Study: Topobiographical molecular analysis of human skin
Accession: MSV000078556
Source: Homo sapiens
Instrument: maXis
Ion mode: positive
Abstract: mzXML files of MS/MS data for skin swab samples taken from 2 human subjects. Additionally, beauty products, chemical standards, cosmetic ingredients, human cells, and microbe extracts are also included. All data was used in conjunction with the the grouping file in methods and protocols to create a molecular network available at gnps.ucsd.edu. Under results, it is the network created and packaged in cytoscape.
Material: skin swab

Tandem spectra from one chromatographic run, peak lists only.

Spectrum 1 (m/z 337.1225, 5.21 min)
(335.219,999)
(175.108,176)
(253.197,159)
(149.055,123)
(220.035,123)
(266.175,123)
(275.203,123)
(335.163,123)
(214.115,118)
(313.204,118)
(171.104,112)
(289.149,112)
(303.190,112)
(314.719,112)
(105.032,106)

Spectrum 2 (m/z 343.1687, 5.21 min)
(308.294,999)
(163.076,958)
(105.034,436)
(164.080,260)
(278.285,166)
(326.310,144)
(309.295,137)
(109.096,68)
(162.999,68)
(341.191,66)
(291.198,64)
(320.680,64)
(327.293,62)
(105.072,59)
(155.106,59)
(225.216,59)
(93.059,57)
(177.082,57)
(106.063,55)
(237.136,55)
(279.195,55)
(287.155,55)
(301.214,55)
(315.174,55)
(155.002,52)
(204.127,52)
(237.105,52)
(308.119,52)

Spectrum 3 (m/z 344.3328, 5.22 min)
(308.295,999)
(163.075,778)
(309.297,255)
(105.033,235)
(278.281,181)
(326.305,153)
(164.078,133)
(242.246,68)
(291.264,64)
(279.284,58)
(306.281,52)
(95.084,50)
(290.278,47)
(327.314,44)
(96.085,42)
(246.123,42)
(240.227,41)
(225.216,40)
(106.035,38)
(243.244,38)
(93.057,36)
(310.297,36)
(120.081,34)
(342.304,32)
(242.081,31)
(106.069,29)
(111.117,28)
(226.223,28)

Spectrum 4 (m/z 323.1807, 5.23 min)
(321.109,999)
(176.081,438)
(259.166,326)
(151.076,310)
(281.118,235)
(215.105,229)
(229.121,212)
(133.066,206)
(107.049,202)
(115.051,202)
(321.205,176)
(165.066,170)
(136.053,166)
(189.090,166)
(243.101,166)
(105.068,157)
(141.073,150)
(162.063,140)
(185.098,140)
(269.119,140)
(144.056,137)
(285.281,134)
(201.090,131)
(230.131,121)
(147.079,118)
(264.147,118)
(290.134,118)
(177.092,114)

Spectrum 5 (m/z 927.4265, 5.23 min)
(924.005,999)
(131.085,590)
(923.021,552)
(507.235,485)
(305.182,438)
(247.933,409)
(181.099,390)
(193.103,381)
(365.205,381)
(169.102,362)
(194.109,352)
(157.101,343)
(565.976,343)
(318.973,333)
(425.231,333)
(248.146,314)
(321.932,314)
(366.212,314)
(567.250,314)
(167.083,304)
(221.133,295)
(347.175,295)
(628.281,295)
(571.281,276)
(787.343,276)
(687.301,266)
(747.306,266)
(890.555,266)

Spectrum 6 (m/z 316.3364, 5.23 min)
(163.076,999)
(149.058,650)
(105.034,460)
(281.211,447)
(279.236,143)
(282.217,133)
(280.238,130)
(106.048,127)
(263.197,124)
(150.065,114)
(177.089,108)
(181.054,92)
(188.149,86)
(230.110,86)
(271.731,82)
(221.189,79)
(226.083,79)
(287.165,76)
(91.051,73)
(135.110,73)
(186.056,73)
(308.168,73)
(128.115,70)
(143.104,70)
(189.013,70)
(195.138,70)
(280.063,70)
(309.185,70)

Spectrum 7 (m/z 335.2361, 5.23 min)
(314.324,999)
(150.067,968)
(137.133,812)
(169.084,812)
(280.247,812)
(282.694,780)
(301.227,780)
(333.205,780)
(237.117,750)
(297.180,750)
(220.058,718)
(283.176,718)
(212.068,687)
(250.116,687)
(262.224,687)
(318.210,687)
(320.249,687)
(261.174,656)
(106.038,625)
(149.062,625)
(193.193,593)
(198.021,593)
(272.213,593)
(281.235,593)

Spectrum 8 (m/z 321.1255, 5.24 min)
(215.108,999)
(319.182,808)
(217.125,689)
(218.119,618)
(171.077,594)
(266.977,594)
(129.068,571)
(195.071,571)
(218.072,547)
(225.032,547)
(231.136,547)
(313.091,547)
(121.070,523)
(127.111,523)
(131.083,523)
(194.098,523)
(244.084,523)
(246.113,523)
(276.091,523)
(295.082,523)
(123.126,500)
(163.073,500)
(186.086,500)
(201.166,500)
(259.192,500)
(296.200,500)
(112.077,476)
(146.075,476)

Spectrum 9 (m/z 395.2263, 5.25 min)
(177.091,999)
(273.170,172)
(201.114,151)
(105.032,95)
(178.095,82)
(377.196,81)
(111.046,64)
(179.104,50)
(195.106,47)
(123.044,44)
(274.174,44)
(393.216,43)
(378.197,40)
(202.111,34)
(353.139,32)
(204.064,30)
(205.117,29)
(127.078,28)
(149.029,28)
(171.111,28)
(297.145,28)
(363.261,28)
(243.106,27)
(335.155,27)
(183.109,26)
(233.190,26)
(305.125,26)
(337.117,26)

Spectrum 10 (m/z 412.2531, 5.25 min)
(177.091,999)
(105.033,227)
(273.168,176)
(201.112,133)
(377.195,110)
(123.043,105)
(178.094,105)
(111.042,101)
(101.061,73)
(119.086,68)
(195.102,68)
(209.111,66)
(395.206,63)
(274.167,58)
(380.246,58)
(103.058,52)
(299.064,52)
(394.240,51)
(395.354,49)
(143.096,45)
(282.948,45)
(343.185,44)
(169.128,42)
(377.246,42)
(241.068,40)
(326.161,40)
(374.706,40)
(254.045,38)

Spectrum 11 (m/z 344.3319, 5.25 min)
(163.075,999)
(105.033,893)
(164.079,338)
(308.294,220)
(143.103,189)
(311.265,142)
(160.098,114)
(262.113,110)
(215.090,106)
(174.998,102)
(202.095,102)
(278.282,102)
(319.211,98)
(211.010,90)
(292.285,90)
(309.306,90)
(125.093,87)
(125.131,87)
(130.047,87)
(184.003,87)
(211.134,87)
(225.226,87)
(270.235,87)
(133.103,83)
(203.106,83)
(220.099,83)
(246.166,83)
(293.227,83)

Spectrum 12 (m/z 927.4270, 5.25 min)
(923.015,999)
(924.021,528)
(790.996,333)
(365.216,292)
(206.120,284)
(627.284,284)
(566.971,276)
(183.088,260)
(247.145,260)
(923.415,260)
(925.366,260)
(199.107,252)
(582.309,252)
(688.305,244)
(248.156,235)
(129.070,227)
(142.078,219)
(217.963,219)
(925.024,219)
(91.056,211)
(185.103,211)
(195.110,211)
(308.182,211)
(393.305,211)
(567.258,211)
(678.985,211)
(786.370,211)
(91.075,203)

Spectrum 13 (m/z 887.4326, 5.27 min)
(730.918,999)
(289.169,937)
(391.906,874)
(572.365,874)
(655.401,874)
(319.193,843)
(219.135,812)
(871.516,812)
(885.450,812)
(119.081,780)
(173.081,780)
(340.179,780)
(105.071,749)
(156.075,749)
(401.155,749)
(491.317,749)
(646.180,749)
(663.663,749)
(798.399,749)
(883.341,749)
(140.078,718)
(166.095,718)
(195.133,718)
(325.117,718)
(325.149,718)
(452.015,718)
(803.903,718)
(127.078,687)

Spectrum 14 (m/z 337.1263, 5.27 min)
(335.219,999)
(335.180,186)
(321.189,108)
(257.084,93)
(167.104,89)
(299.198,89)
(321.239,89)
(334.199,89)
(163.993,86)
(217.162,86)
(256.132,82)
(115.003,78)
(191.145,78)
(235.006,78)
(317.196,78)
(105.035,75)
(147.076,75)
(319.165,75)
(119.085,71)
(120.083,71)
(195.108,71)
(201.020,71)
(219.133,71)
(278.223,71)
(310.059,71)
(335.282,63)
(217.997,60)
(236.016,60)

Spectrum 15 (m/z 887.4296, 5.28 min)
(885.377,999)
(511.335,945)
(883.374,837)
(883.426,729)
(107.084,675)
(147.084,675)
(884.362,675)
(125.086,648)
(191.112,621)
(261.059,621)
(479.186,621)
(482.800,621)
(488.272,621)
(571.295,621)
(599.195,621)
(153.090,594)
(251.157,594)
(271.161,594)
(288.078,594)
(343.141,594)
(404.287,594)
(405.211,594)
(556.724,594)
(814.434,594)
(879.405,594)
(116.065,567)
(165.131,567)
(167.109,567)

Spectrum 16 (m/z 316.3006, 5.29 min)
(255.232,999)
(149.059,922)
(106.086,685)
(256.239,357)
(150.062,215)
(105.034,204)
(107.084,146)
(243.119,131)
(248.048,113)
(314.169,106)
(88.078,98)
(228.075,98)
(151.114,95)
(109.102,91)
(216.109,91)

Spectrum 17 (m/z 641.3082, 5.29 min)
(143.084,999)
(173.130,829)
(521.810,565)
(335.217,547)
(459.715,547)
(604.350,547)
(479.268,528)
(199.150,509)
(296.197,509)
(311.202,509)
(131.083,490)
(237.123,490)
(486.201,490)
(179.969,471)
(330.269,471)
(191.104,452)
(260.170,452)
(331.113,452)
(331.185,452)
(403.172,452)
(408.194,452)
(562.783,452)
(118.077,433)
(205.100,433)
(482.966,433)
(518.233,433)
(234.011,415)
(286.118,415)

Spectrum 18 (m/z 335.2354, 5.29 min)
(149.059,999)
(259.087,661)
(243.184,419)
(150.065,403)
(333.174,403)
(228.120,387)
(294.236,387)
(232.108,371)
(112.086,354)
(145.048,354)
(151.065,354)
(251.123,338)
(257.151,338)
(297.186,338)
(139.117,322)
(199.085,322)
(289.279,322)
(302.678,322)
(319.072,322)
(117.067,306)
(245.097,306)
(277.196,306)
(295.051,306)
(333.212,274)

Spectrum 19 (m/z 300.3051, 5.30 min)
(282.279,999)
(252.266,132)
(283.281,101)
(264.269,66)
(284.284,47)
(265.274,34)
(300.302,31)
(95.086,28)
(265.251,26)
(135.123,25)
(238.125,22)
(97.101,21)
(229.076,21)

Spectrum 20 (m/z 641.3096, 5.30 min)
(300.291,999)
(559.302,666)
(121.068,420)
(639.303,420)
(131.087,405)
(556.241,405)
(164.082,391)
(277.215,391)
(373.822,391)
(434.220,391)
(625.411,391)
(105.033,362)
(305.139,362)
(484.195,362)
(498.127,362)
(170.104,348)
(264.135,348)
(390.031,348)
(514.623,348)
(561.284,348)
(129.071,333)
(195.033,319)
(199.152,319)
(202.092,319)
(211.128,319)
(553.365,319)
(581.255,319)
(609.346,319)

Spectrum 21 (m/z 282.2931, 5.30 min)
(264.266,999)
(252.269,673)
(95.080,530)
(91.054,469)
(280.256,469)
(271.056,448)
(103.076,428)
(181.129,428)
(228.066,428)
(240.229,428)
(123.078,408)
(145.099,408)
(153.129,408)
(243.100,408)
(248.210,408)
(109.096,387)
(137.070,387)
(167.042,387)
(223.207,387)
(249.151,387)
(135.119,367)
(265.270,265)

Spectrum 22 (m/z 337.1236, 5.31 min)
(335.221,999)
(335.179,395)
(225.107,318)
(261.123,318)
(221.121,285)
(320.146,274)
(233.084,253)
(305.150,253)
(220.994,241)
(319.172,241)
(277.179,230)
(302.129,230)
(276.121,219)
(316.322,219)
(331.124,219)
(95.045,209)
(254.023,209)

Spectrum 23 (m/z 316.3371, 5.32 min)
(149.059,999)
(105.032,284)
(255.229,203)
(106.036,79)
(106.088,67)
(286.178,65)
(239.096,63)
(263.235,63)
(111.115,55)
(153.142,55)
(276.075,51)
(96.087,49)
(109.106,49)
(305.174,49)
(179.146,47)
(265.122,47)
(97.104,45)
(175.143,45)
(211.206,45)
(277.077,45)
(296.247,45)
(297.145,45)
(300.293,45)
(150.062,43)
(127.114,41)
(183.039,41)
(183.074,41)
(219.212,41)

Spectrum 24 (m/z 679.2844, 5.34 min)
(365.136,999)
(337.106,640)
(366.137,177)
(338.108,109)
(363.186,52)
(137.135,50)
(227.124,48)
(365.232,48)
(351.210,42)
(365.196,42)
(643.419,42)
(337.158,37)
(105.035,36)
(131.069,34)
(133.097,34)
(367.138,34)
(205.122,32)
(521.241,32)
(366.047,31)
(659.401,31)
(91.054,30)
(132.111,30)
(200.119,30)
(208.160,30)
(516.221,30)
(213.052,29)
(339.106,29)
(350.163,29)

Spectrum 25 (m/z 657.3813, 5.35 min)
(339.111,999)
(340.113,859)
(337.103,725)
(338.110,690)
(125.101,132)
(129.069,126)
(149.061,107)
(227.125,99)
(315.118,99)
(655.427,99)
(639.343,91)
(344.322,83)
(469.242,78)
(274.093,72)
(328.121,72)
(95.049,70)
(183.026,70)
(421.668,70)
(426.142,70)
(442.667,70)
(125.055,67)
(183.120,67)
(258.156,67)
(341.280,67)
(418.131,67)
(498.207,67)
(534.696,67)
(134.105,64)

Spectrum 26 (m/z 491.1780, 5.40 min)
(334.096,999)
(105.035,157)
(475.107,119)
(149.061,118)
(335.100,90)
(389.087,89)
(336.092,68)
(267.053,66)
(119.083,49)
(249.044,49)
(106.040,43)
(197.013,42)
(373.081,40)
(150.060,38)
(285.064,37)
(193.121,35)
(203.145,34)
(489.282,34)
(160.991,31)
(202.169,30)
(332.156,30)
(205.121,29)
(231.027,29)
(335.720,29)
(371.080,29)
(475.016,29)
(488.314,29)
(489.072,29)

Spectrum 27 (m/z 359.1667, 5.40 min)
(149.060,999)
(105.034,278)
(163.076,104)
(150.063,77)
(106.036,30)
(164.079,27)
(340.285,24)
(198.020,21)
(265.215,20)

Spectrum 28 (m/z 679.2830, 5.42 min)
(365.136,999)
(337.104,618)
(366.139,164)
(367.140,63)
(537.297,50)
(335.217,47)
(487.306,44)
(275.210,43)
(338.111,43)
(365.235,43)
(175.145,40)
(270.317,40)
(363.132,40)
(143.084,38)
(307.186,38)
(313.193,38)
(342.111,38)
(185.057,37)
(412.277,37)
(511.173,37)
(159.106,35)
(317.692,35)
(498.269,35)
(512.145,35)
(208.129,34)
(373.130,34)
(534.802,34)
(637.772,34)

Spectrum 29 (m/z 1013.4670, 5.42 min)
(451.247,999)
(452.245,999)
(207.112,977)
(129.072,865)
(143.083,865)
(1009.462,843)
(349.211,821)
(97.105,777)
(145.099,777)
(773.339,777)
(932.401,777)
(235.148,754)
(713.312,710)
(222.126,688)
(455.210,688)
(539.294,666)
(391.222,622)
(833.994,622)
(162.094,599)
(209.129,599)
(653.292,599)
(141.065,577)
(149.099,577)
(197.129,577)
(833.326,577)
(110.105,555)
(236.160,555)
(953.402,555)

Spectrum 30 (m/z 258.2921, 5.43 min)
(240.267,999)
(163.076,956)
(125.095,727)
(251.074,585)
(241.275,556)
(223.094,442)
(195.010,428)
(199.175,428)
(203.186,400)
(253.950,357)
(105.033,342)
(241.117,342)
(247.175,342)
(146.142,328)
(185.092,328)
(189.113,328)
(207.765,328)
(169.021,314)
(242.140,314)
(109.102,300)
(113.058,300)
(141.091,300)
(143.106,300)
(179.173,285)
(223.145,285)
(225.148,285)
(225.184,285)
(256.282,285)
